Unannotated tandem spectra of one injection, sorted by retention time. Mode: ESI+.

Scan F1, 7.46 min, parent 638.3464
628.5415;3
621.3520;30
620.5732;8
619.7935;4
593.6400;4
583.1098;9
582.2911;100
581.4288;23
578.2071;2
575.4963;2
541.3996;2
526.2052;8
467.3134;3
465.2679;24
450.1903;4
259.1923;3

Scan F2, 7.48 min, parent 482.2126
473.2322;23
471.1392;17
465.3093;100
464.3197;63
460.7237;9
453.2625;23
452.1917;8
446.5308;10
438.3900;14
436.8661;8
426.2517;23
425.1575;13
424.2086;11
422.8487;12
422.2313;15
419.3254;8
410.4426;15
409.4185;8
405.2499;7
395.1231;7
394.3497;7
316.2701;7

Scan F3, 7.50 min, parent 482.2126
473.4765;10
467.4088;20
466.8021;8
465.3590;88
464.2604;100
453.3309;8
452.3547;9
451.3313;11
450.1565;14
447.4352;14
438.3059;26
437.5164;24
426.1446;50
425.2952;12
419.3923;16
408.3060;9
397.8882;14
375.2033;9
346.7506;12
317.8000;19
311.2516;8
290.2308;9

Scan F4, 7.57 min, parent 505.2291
495.9391;17
488.3672;100
487.4629;69
486.7288;51
471.3805;29
470.1910;26
461.1367;25
460.3096;21
449.2835;24
447.1760;28
445.4710;35
442.2201;27
441.3223;33
418.1949;76
417.1828;50
415.0147;18
412.1342;17
396.8362;19
357.2863;18
321.3554;14
281.2576;40
264.2484;18

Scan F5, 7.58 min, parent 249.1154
231.2625;44
221.1960;10
217.0625;100
213.1936;3
207.1721;9
203.1453;4
193.0418;20
191.2316;6
189.1437;6
179.1755;2
176.1570;4
175.0984;6
169.1695;3
163.1368;2
161.1673;3
151.1437;3
149.0982;4
139.1318;3
124.0933;2
121.0795;3

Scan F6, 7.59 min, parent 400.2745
348.7959;9
339.3043;44
300.1714;11
297.2992;12
293.2687;10
280.1961;9
255.9270;9
221.1204;22
214.1826;100
214.0603;85
213.0572;83
200.0763;25
199.0756;57
190.0921;8
170.1562;41
165.0551;11
143.0127;19
102.8816;11

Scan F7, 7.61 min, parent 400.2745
383.2789;18
382.3932;39
368.3089;56
355.2762;23
340.1888;6
339.3625;19
337.2972;12
336.3502;3
326.2780;4
323.1497;81
319.2844;5
300.1791;100
299.1721;52
297.3364;3
295.1835;2
277.2354;5
267.0918;22
256.1928;4
225.1699;2
214.2324;19
200.1727;9
199.1049;15

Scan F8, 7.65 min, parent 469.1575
460.5337;9
452.3031;5
451.2701;27
437.2643;5
433.2225;3
425.4035;7
424.4375;6
423.3047;100
413.1226;6
407.1505;3
405.2903;6
401.1265;3
383.1325;4
281.1688;2
249.0985;2
201.0841;4

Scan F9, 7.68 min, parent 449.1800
393.0736;91
392.1196;100
391.1604;21

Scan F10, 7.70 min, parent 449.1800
393.8640;4
393.1205;84
392.1691;100
391.2171;23

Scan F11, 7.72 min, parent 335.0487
318.3275;8
317.2363;100
307.2296;7
303.0686;29
289.1994;10
279.0802;65
277.1901;6
271.1765;22
257.1791;8
251.0930;8
243.1476;19
240.9470;11
239.0584;12
227.1601;5
223.0978;23
205.0043;15
195.0630;11
179.1451;6
161.0116;16
159.1388;7
149.0357;18
141.0750;10

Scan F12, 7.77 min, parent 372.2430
363.0550;6
356.0843;100
355.2264;44
354.1990;49
340.2347;9
337.1773;9
336.3926;16
330.0769;7
328.1379;6
327.1981;51
326.2732;6
323.1828;41
314.3687;7
309.2033;15
291.2822;6
267.2276;8
260.1824;18
259.1527;17
234.2083;6
147.0911;11
130.0839;9
129.0368;15

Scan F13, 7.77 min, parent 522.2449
522.2448;4
480.1972;42
451.1701;100
433.1596;15
395.1067;23
387.1982;15
377.0962;3
331.1351;3

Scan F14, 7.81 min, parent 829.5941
812.4557;15
811.3716;21
809.8981;4
809.0977;4
805.1542;4
803.3534;6
796.0750;3
794.4271;9
793.2579;6
786.4763;6
784.8934;7
780.9100;6
777.2972;4
769.6038;4
766.4344;8
745.1971;4
740.4873;5
560.3950;6
532.0793;5
323.2811;4
219.1399;100
203.2083;10

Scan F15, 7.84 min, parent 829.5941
821.9583;4
820.1575;3
812.3832;20
811.4430;17
810.3407;7
807.6143;9
794.5983;14
792.5670;7
785.7556;11
772.2671;4
758.3131;3
745.1310;3
658.6907;3
630.7181;3
615.2738;5
613.5293;3
504.3007;4
397.4117;5
342.3909;3
259.8170;3
219.1272;100
203.2529;7

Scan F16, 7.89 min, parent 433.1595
415.3218;3
388.2217;23
387.2039;7
377.0772;100
335.1121;10
322.8889;3
320.9675;39
279.0810;31
271.2677;3
244.9348;12
222.9734;10
215.0757;10
159.0347;2

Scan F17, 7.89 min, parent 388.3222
388.3178;3
371.2369;8
332.1377;100
331.1343;25
296.2614;2
279.2356;6
278.2511;8
277.2195;3
276.0749;4
275.0723;3
261.2242;10
243.2129;5
232.0843;5
231.0798;4
176.0201;3
175.0172;9

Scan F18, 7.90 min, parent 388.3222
371.2049;6
370.0952;2
343.1557;100
332.0918;23
331.0757;8
325.1451;4
296.2299;35
294.1897;4
278.1818;51

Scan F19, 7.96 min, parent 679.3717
679.3770;26
662.5611;100
661.2065;22
659.4892;3
657.2197;15
651.3773;4
637.3909;8
635.3500;5
634.1886;3
633.4219;8
621.2947;7
611.4575;5
541.5814;4
531.2619;6
451.2892;9
336.4100;4
335.3676;3
309.1544;3
307.3486;4
280.3239;2
279.2753;4
203.1712;4

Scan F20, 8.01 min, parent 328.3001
250.0197;15
127.8521;13
115.9830;14
112.9317;14
107.0393;15
98.9855;100

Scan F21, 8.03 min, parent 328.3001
312.2704;5
311.2779;61
310.3111;54
300.3296;8
296.1876;10
293.3052;6
292.2465;16
283.2218;35
268.1839;11
267.2314;5
266.1528;4
265.2063;10
257.1850;4
252.9825;100
252.0103;18
250.9785;56
236.2728;4
213.1344;4
197.2185;5
184.1903;5
177.0506;8
175.0174;13

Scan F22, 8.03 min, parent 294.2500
294.2460;40
277.2196;100
259.2086;15
249.2242;6
241.1980;8
231.2134;5
173.1344;2
147.1185;6

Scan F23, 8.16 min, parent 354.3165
345.1984;3
337.7785;5
337.1548;83
336.2083;31
322.2196;17
319.1490;4
318.2275;3
312.2241;4
310.1755;3
309.2593;31
308.2797;7
303.7538;3
298.1422;3
294.2043;3
291.3523;6
282.3513;3
268.8502;6
266.9904;25
207.1621;3
194.1235;3
175.0740;62
103.0388;100

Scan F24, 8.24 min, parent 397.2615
380.1877;18
379.2241;100
377.6982;7
369.2500;7
365.1235;25
361.3219;21
355.3377;7
352.3014;18
351.3204;13
341.2324;9
339.3226;8
334.3500;6
333.3316;6
325.2692;46
321.0037;18
316.3027;10
313.3121;7
310.1082;7
285.2100;10
271.3101;10
253.2731;12
223.1388;20

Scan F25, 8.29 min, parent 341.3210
324.1701;3
323.2281;76
309.1016;12
305.2380;4
296.1795;4
295.2276;3
287.0595;6
285.0968;16
281.2460;3
278.2158;14
269.1505;100
267.0968;26
253.1180;7
197.0931;8
181.0539;3

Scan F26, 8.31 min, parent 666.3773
621.3171;100
565.2545;18
509.1907;37
453.1271;7
433.1600;5
335.1808;10
279.1176;8
271.2086;6
223.0541;3
215.1450;3

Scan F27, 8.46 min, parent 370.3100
353.2664;35
352.3134;38
338.0697;15
335.2718;7
334.2590;7
332.2552;3
329.0612;48
325.1565;100
314.1385;3
311.1775;10
310.2372;3
308.2075;6
307.1939;21
293.2417;4
287.9487;6
279.2629;12
271.1905;4
268.8993;4
245.2785;5
210.0448;6
203.1240;3
195.0399;9

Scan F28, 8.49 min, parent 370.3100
353.2840;51
352.2464;53
342.1581;5
339.0804;4
338.1596;37
335.3155;6
334.2476;12
328.9477;39
328.1470;4
326.2469;6
325.1110;100
314.2429;10
312.3000;7
311.1976;5
307.1956;23
295.0649;4
293.1422;4
282.0945;4
280.3022;9
279.1936;8
258.1024;5
194.9528;11

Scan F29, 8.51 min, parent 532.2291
523.3540;39
515.3998;100
514.3269;67
513.3845;20
504.4957;14
502.7143;12
500.3674;16
495.4148;13
488.2939;11
487.3109;57
486.2666;13
477.2284;19
474.3974;13
473.4176;10
472.1651;13
469.5121;23
433.2369;15
431.3339;10
387.2947;20
369.1857;19
331.1777;20
211.1752;10

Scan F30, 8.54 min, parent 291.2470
274.1664;81
273.1783;100
263.3203;13
259.1207;87
256.1621;8
255.2350;23
249.1375;21
247.1089;9
245.2739;15
234.9196;39
233.1805;7
231.1888;25
229.2239;9
217.1146;26
213.1188;7
203.1222;56
199.1706;14
193.2171;11
189.2240;9
185.1881;8
151.0262;29
115.0622;45

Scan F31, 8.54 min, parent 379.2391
379.2346;18
362.2440;35
361.1914;9
347.1751;10
344.2341;100
326.2288;6
322.3365;5
320.2460;5
298.2266;15
288.2752;4
286.1911;8
253.8536;4
252.2124;5
236.1296;6
223.8488;5
210.8631;5
151.8184;4

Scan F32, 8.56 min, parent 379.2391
370.9680;4
362.2206;60
361.2876;75
360.3137;4
351.2990;4
347.2354;23
344.2423;61
335.1455;6
334.2998;7
323.2213;4
319.2797;5
307.2126;4
306.0592;100
303.3331;3
291.3129;4
279.1528;3
275.0921;4
249.8754;3
241.1643;4
229.1004;3
219.1815;71
163.0876;24

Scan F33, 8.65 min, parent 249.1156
231.2501;35
222.1641;3
220.9565;12
217.8246;7
217.0153;100
213.2358;7
207.0734;4
203.1734;2
193.1079;13
181.0284;3
175.1203;8
161.1912;5
151.1413;4
147.1047;3
135.1497;3
123.1649;4
111.1168;2
71.0861;4

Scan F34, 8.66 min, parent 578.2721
578.2711;88
560.2599;17
520.2281;4
451.1698;2
369.1868;11
192.0804;2
128.1084;100
110.0977;4

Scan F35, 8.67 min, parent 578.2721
561.3806;6
560.2464;100
533.3813;4
522.2424;27
520.2442;21
451.1975;3
435.2332;3
387.3528;2
372.0859;3
369.2084;9
128.0361;7

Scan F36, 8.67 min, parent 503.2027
503.2015;76
447.1386;100
391.0751;5
369.1870;4
315.0430;17
313.1234;3
135.0221;3

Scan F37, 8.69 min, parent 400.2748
394.3801;17
302.8132;16
221.1193;56
214.1835;29
214.0601;100
213.0574;73
200.0791;34
199.0753;82
143.9683;15
90.9446;16

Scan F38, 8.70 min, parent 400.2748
383.3158;20
382.2792;47
368.2387;55
356.3146;4
355.3544;26
354.4015;8
340.2249;4
339.3520;12
337.2862;34
323.1364;72
316.3196;4
313.3239;3
300.1585;100
299.1400;39
297.3027;3
283.3419;4
267.1567;19
256.2926;5
214.0965;5
211.0372;4
200.0856;8
199.1350;18

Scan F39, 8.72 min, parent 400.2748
383.3594;28
382.3202;68
368.2775;80
364.3706;8
362.1951;4
355.3304;32
354.3229;8
340.2985;10
339.4048;7
337.3267;37
323.1564;100
322.2706;15
319.2734;5
300.1448;99
299.0713;56
297.2986;7
295.2363;5
270.1040;5
267.1552;16
256.3196;5
214.2633;8
199.1263;17

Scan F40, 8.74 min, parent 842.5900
825.4895;100
824.5206;92
821.7427;23
811.4414;48
808.3214;33
791.5450;30
787.5646;88
786.4572;47
784.3247;40
783.2191;64
779.4630;51
770.4456;22
761.6221;26
719.6919;24
687.3300;46
684.4437;42
679.2712;24
651.6770;20
609.7211;42
587.6318;20
503.2448;26
321.2468;20

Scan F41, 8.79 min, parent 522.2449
513.8840;3
505.3649;38
504.3791;23
503.5981;9
493.3897;14
490.2659;10
480.2207;100
477.2823;11
464.4654;6
459.4560;5
451.3174;4
450.4964;3
449.3842;8
446.4937;4
435.3090;10
431.4151;4
369.3101;8
329.1394;3
316.0560;4
304.2397;8
303.1690;60
219.2365;6

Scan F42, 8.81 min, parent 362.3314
348.0115;14
345.1828;92
344.3668;100
334.3049;14
331.2237;20
330.2358;46
327.2804;16
319.1407;16
318.3125;10
317.2226;85
316.2972;60
305.0293;12
302.2732;14
299.2070;15
280.9576;10
276.2654;9
273.1983;9
271.2253;55
263.1810;18
210.9793;8
176.1759;20
147.0737;10

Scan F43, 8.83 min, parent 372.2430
356.0459;100
355.1755;55
354.2021;31
340.2127;15
337.1863;7
336.1628;9
334.3023;4
330.0511;6
327.0562;31
323.1113;25
313.1349;5
312.2081;6
309.2555;17
295.2662;8
283.2547;8
271.1891;5
260.2267;18
259.2306;12
242.1958;5
241.1656;4
147.0342;4
128.9969;7

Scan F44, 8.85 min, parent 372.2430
356.0700;100
355.2917;48
354.2129;33
344.2793;3
340.2638;17
336.2842;10
330.1046;10
329.1822;6
327.1053;52
323.0576;22
316.1733;5
309.1812;22
296.3559;3
291.2142;12
277.1496;4
271.2002;8
267.2324;4
260.2130;21
259.0181;4
213.1013;4
147.0914;5
129.0739;6

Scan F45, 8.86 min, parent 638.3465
582.2523;100
581.2505;14
526.1894;33
525.1832;9
496.3445;3
494.7932;3
489.7106;3
474.3924;3
470.1255;3
394.0947;9
393.0941;11
357.4082;3
337.0234;4
311.2974;4
300.9187;3
283.2680;7
176.9125;3
160.8593;3

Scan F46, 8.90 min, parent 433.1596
416.3580;3
415.3508;3
388.1680;10
387.3300;2
377.9665;2
377.0768;100
335.1460;10
322.9458;2
320.9944;42
279.0928;35
271.1806;3
245.0009;16
227.0398;3
223.0478;11
215.0891;10
159.0524;3

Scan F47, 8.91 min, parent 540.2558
495.1962;100
439.1333;44
369.1870;28
313.1233;9
283.1127;3
209.0598;2
181.0281;3
179.0489;3

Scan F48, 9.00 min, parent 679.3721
671.1042;3
665.9006;5
662.4623;100
661.3196;17
644.2822;4
643.2418;8
630.1233;3
620.3775;4
618.9702;7
617.4530;3
603.2742;3
600.5410;3
595.0527;5
589.7452;3
551.3555;6
549.1443;5
488.3466;4
451.3628;4
432.3896;3
420.3777;4
233.2329;4
168.1039;4

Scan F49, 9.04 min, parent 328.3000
326.3559;30
293.8121;34
258.0771;40
255.1647;35
252.2425;32
246.2909;29
232.9557;41
170.1190;76
127.1651;29
112.9809;29
98.9854;100

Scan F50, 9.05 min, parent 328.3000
320.1620;3
319.3941;26
311.1284;42
310.1797;40
296.2675;3
293.2195;11
292.2360;6
290.9392;3
283.2133;34
272.1880;7
269.3229;5
268.1901;18
265.1997;6
253.0248;100
251.9848;29
250.9631;37
238.2807;5
237.2631;6
197.1982;3
176.9573;6
174.9978;9
170.1284;30

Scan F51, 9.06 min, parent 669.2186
653.2116;100
652.2089;22
426.4011;10
384.9410;12
362.9456;11
351.0302;11
283.2660;17
251.8678;10
157.1438;23
156.1402;29
138.8727;11
124.1547;13
98.8859;10

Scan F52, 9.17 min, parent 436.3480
380.1021;9
294.2609;7
246.9343;7
229.0040;22
183.0435;23
165.0338;13
162.9802;6
131.0707;6
108.0458;18
98.9854;100

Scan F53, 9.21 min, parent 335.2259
325.9804;6
318.1893;21
317.2831;100
304.2651;6
303.1924;50
299.2635;11
291.1691;7
290.1512;8
289.2002;11
281.1096;8
280.0782;8
279.0983;61
277.2892;10
275.2237;9
271.1952;28
265.1540;7
263.1491;6
243.1845;19
223.1203;19
205.1095;19
195.2084;7
149.0391;13

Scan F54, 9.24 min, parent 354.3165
345.9067;5
337.2843;46
336.2179;100
325.1737;11
324.4037;6
323.2678;28
322.2831;8
318.2397;11
312.3019;5
309.2238;51
299.9225;5
298.2167;17
297.2216;8
296.0858;5
291.3064;9
285.1409;9
282.1866;8
281.1834;18
267.1144;27
263.2757;6
175.1743;49
151.0919;5

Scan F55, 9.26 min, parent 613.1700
557.8045;4
557.0769;97
556.1752;100
555.2317;20

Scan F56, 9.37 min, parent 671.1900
612.1688;5
611.1638;100
556.1024;4
555.1009;59
499.0377;4
423.0053;13

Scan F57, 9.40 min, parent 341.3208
324.2822;5
323.2191;30
309.1638;4
296.3015;2
295.1967;3
278.2066;100
277.0097;2
269.1702;11
241.1627;2
239.0464;2

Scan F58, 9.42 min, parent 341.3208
324.2638;6
323.2303;34
309.0827;2
305.1324;2
296.1927;4
295.2738;3
285.0047;2
278.8962;5
278.1935;100
269.2719;13
267.1227;4
261.1356;2
241.2189;2
239.1580;3

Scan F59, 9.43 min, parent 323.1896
306.1906;22
305.2321;100
295.1740;4
291.9767;3
291.1707;84
290.1837;11
287.3317;4
279.1633;3
278.2509;37
277.1935;10
267.1718;31
266.2737;3
265.2284;2
263.2792;13
261.2543;3
259.0170;3
249.1530;6
239.1426;36
235.1098;7
209.2019;3
207.1462;7
195.1982;2

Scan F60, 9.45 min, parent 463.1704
463.1697;36
407.1068;100
351.0432;28
275.0112;33
147.1185;4

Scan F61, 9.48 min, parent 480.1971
480.1983;23
471.0856;3
463.1754;3
451.1696;100
433.1592;36
407.1074;17
395.1064;66
387.1972;21
377.0969;15
369.1945;3
355.1853;3
339.0418;4
331.1352;16
165.0338;6
157.0712;2
146.8979;2

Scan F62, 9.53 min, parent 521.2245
482.0560;7
471.9803;7
467.1659;17
465.1483;55
449.1924;15
411.1010;50
393.1263;23
369.1866;100
364.8484;6
333.0175;17
313.1250;32
300.9905;7
291.1758;8
283.1115;11
267.8541;7
200.2544;7
181.0281;40
129.8927;5
109.0773;10

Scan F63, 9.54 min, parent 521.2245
513.2626;6
511.9480;6
505.2438;8
504.2243;21
503.3005;44
502.3841;20
478.1176;6
477.1693;7
467.7866;5
467.1231;7
465.9908;7
465.1568;100
463.4868;25
460.4803;6
449.3170;73
445.4578;15
433.2862;5
411.2137;7
392.7513;5
369.2008;29
285.3253;5
255.2340;5

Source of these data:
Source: Mus musculus
Instrument: LTQ Orbitrap Velos
Preparation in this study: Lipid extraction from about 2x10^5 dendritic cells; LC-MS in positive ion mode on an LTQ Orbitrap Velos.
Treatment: mock inoculum
Material: dendritic cells
Method: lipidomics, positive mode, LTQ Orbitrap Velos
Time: 24 h
Study: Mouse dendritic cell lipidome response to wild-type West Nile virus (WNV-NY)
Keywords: omics, proteomics, West Nile virus
